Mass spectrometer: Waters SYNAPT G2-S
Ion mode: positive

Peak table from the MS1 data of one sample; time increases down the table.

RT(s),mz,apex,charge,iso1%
228,408.361,2.8e2,-,-
228,874.269,2.6e2,-,-
228,332.976,2.6e2,-,-
228,261.130,2.4e2,-,-
228,947.292,2.4e2,-,-
228,1059.290,2.1e2,-,-
228,949.297,2.0e2,-,-
228,146.924,1.6e2,-,-
228,142.975,1.2e2,-,-
232,422.468,4.2e2,-,-
232,614.186,4.2e2,-,-
232,104.992,3.3e2,-,-
232,731.126,3.0e2,-,-
232,267.000,2.5e2,-,-
234,158.978,3.1e2,-,-
234,576.855,2.4e2,-,-
234,332.928,2.3e2,-,-
234,288.734,2.3e2,-,-
234,854.166,2.0e2,-,-
236,332.300,3.0e2,-,-
236,288.194,2.9e2,-,-
236,100.112,2.8e2,-,-
238,763.207,2.6e2,-,-
238,207.031,2.4e2,-,-
238,332.987,2.4e2,-,-
238,332.921,2.3e2,-,-
238,170.128,1.6e2,-,-
240,694.183,2.6e2,-,-
240,1133.314,2.3e2,-,-
240,288.781,1.6e2,-,-
243,368.426,4.0e2,-,-
243,543.567,3.3e2,-,-
243,288.769,2.0e2,-,-
243,288.806,1.7e2,-,-
245,431.084,3.0e2,-,-
245,177.127,2.8e2,-,-
245,270.313,2.6e2,-,-
245,200.237,1.7e2,-,-
245,516.246,1.7e2,-,-
245,333.311,1.6e2,-,-
247,162.112,3.4e2,-,-
247,984.263,3.1e2,-,-
247,474.467,1.9e2,-,-
247,1059.306,1.5e2,-,-
249,715.160,2.0e2,-,-
249,430.390,1.6e2,-,-
251,542.562,4.5e2,-,-
251,103.038,3.2e2,-,-
251,571.602,2.9e2,-,-
251,528.510,2.2e2,-,-
251,333.358,2.0e2,-,-
251,199.191,1.7e2,-,-
253,711.207,4.5e2,-,-
253,1132.319,3.5e2,-,-
253,333.005,2.6e2,-,-
253,409.182,2.4e2,-,-
253,205.161,2.3e2,-,-
253,332.560,1.7e2,-,-
256,332.935,3.2e2,-,-
256,130.141,2.7e2,-,-
256,260.678,1.7e2,-,-
258,360.339,2.0e2,-,-
258,332.755,1.9e2,-,-
260,228.269,2.9e2,-,-
260,408.361,2.6e2,-,-
260,273.167,2.2e2,-,-
260,327.202,2.2e2,-,-
260,320.293,1.9e2,-,-
262,282.050,4.1e2,-,-
262,156.148,3.9e2,-,-
262,389.398,3.1e2,-,-
262,560.881,2.4e2,-,-
262,199.179,2.0e2,-,-
262,402.355,1.8e2,-,-
262,113.115,1.7e2,-,-
264,349.182,2.8e2,-,-
264,245.234,2.2e2,-,-
264,207.031,1.7e2,-,-
264,707.132,1.7e2,-,-
266,333.031,2.7e2,-,-
266,333.061,2.7e2,-,-
266,721.502,2.5e2,-,-
266,164.127,1.9e2,-,-
269,283.169,4.1e2,-,-
269,537.174,4.0e2,-,-
269,332.984,2.8e2,-,-
269,772.238,2.7e2,-,-
269,243.287,2.2e2,-,-
269,365.157,2.1e2,-,-
269,133.063,2.0e2,-,-
271,927.187,1.9e2,-,-
271,332.818,1.9e2,-,-
273,305.155,3.6e2,-,-
273,333.074,3.1e2,-,-
273,374.341,3.1e2,-,-
273,318.278,2.8e2,-,-
273,416.037,2.6e2,-,-
273,476.305,2.1e2,-,-
273,371.225,1.4e2,-,-
275,332.299,3.7e2,-,-
275,357.067,3.6e2,-,-
275,515.235,3.1e2,-,-
275,260.725,2.7e2,-,-
275,260.541,2.3e2,-,-
275,330.227,2.3e2,-,-
275,768.250,2.2e2,-,-
275,317.249,1.7e2,-,-
277,332.919,3.8e2,-,-
277,539.160,2.3e2,-,-
277,472.449,2.1e2,-,-
277,118.086,1.9e2,-,-
280,260.638,4.6e2,-,-
280,114.892,3.9e2,-,-
280,260.735,3.5e2,-,-
280,302.196,3.2e2,-,-
280,911.262,3.2e2,-,-
280,260.409,2.6e2,-,-
280,260.603,2.4e2,-,-
280,332.901,2.0e2,-,-
280,260.628,1.7e2,-,-
282,260.509,3.6e2,-,-
282,260.700,2.5e2,-,-
282,423.473,2.1e2,-,-
284,430.438,4.0e2,-,-
284,260.673,3.3e2,-,-
284,260.502,3.0e2,-,-
286,327.200,4.0e2,-,-
286,694.179,3.8e2,-,-
286,1131.318,3.7e2,-,-
286,129.102,3.1e2,-,-
286,260.772,3.0e2,-,-
286,911.252,2.6e2,-,-
286,277.105,2.6e2,-,-
286,501.284,2.5e2,-,-
286,333.020,2.4e2,-,-
286,332.745,1.8e2,-,-
288,183.099,3.7e2,-,-
288,1057.282,3.5e2,-,-
288,985.280,3.0e2,-,-
288,430.088,2.4e2,-,-
288,590.422,2.0e2,-,-
288,415.254,2.0e2,-,-
288,260.468,1.9e2,-,-
288,332.582,1.8e2,-,-
288,505.104,1.5e2,-,-
290,571.598,4.5e2,-,-
290,260.634,2.9e2,-,-
290,71.084,2.7e2,-,-
290,332.961,2.7e2,-,-
290,219.187,2.6e2,-,-
290,260.520,2.5e2,-,-
290,305.158,2.5e2,-,-
290,873.258,2.4e2,-,-
290,333.051,2.3e2,-,-
290,847.262,2.1e2,-,-
290,300.325,2.0e2,-,-
293,260.717,3.9e2,-,-
293,224.096,2.5e2,-,-
293,332.295,2.2e2,-,-
293,260.513,1.7e2,-,-
293,349.327,1.6e2,-,-
295,286.309,3.8e2,-,-
295,260.667,2.9e2,-,-
295,332.804,2.1e2,-,-
295,320.294,2.0e2,-,-
297,260.751,3.6e2,-,-
297,260.561,3.2e2,-,-
297,260.405,2.5e2,-,-
297,195.121,1.8e2,-,-
299,260.585,2.8e2,-,-
299,1130.299,2.5e2,-,-
299,273.168,2.4e2,-,-
299,260.786,2.3e2,-,-
299,332.759,2.0e2,-,-
301,408.363,2.4e2,-,-
301,528.512,2.3e2,-,-
301,689.195,2.2e2,-,-
301,546.397,1.7e2,-,-
303,260.704,4.3e2,-,-
303,260.161,4.2e2,-,-
303,260.227,3.7e2,-,-
303,186.160,3.0e2,-,-
303,260.568,2.4e2,-,-
306,260.389,3.0e2,-,-
306,472.450,2.2e2,-,-
306,374.378,2.0e2,-,-
308,413.263,2.7e2,-,-
308,332.882,1.8e2,-,-
310,503.104,3.8e2,-,-
310,211.144,3.4e2,-,-
310,259.283,2.8e2,-,-
310,231.251,2.3e2,-,-
312,305.155,4.5e2,-,-
312,1058.303,4.1e2,-,-
312,346.347,3.8e2,-,-
312,779.153,2.0e2,-,-
314,332.993,4.0e2,-,-
314,542.564,3.7e2,-,-
314,332.958,3.7e2,-,-
314,270.316,2.6e2,-,-
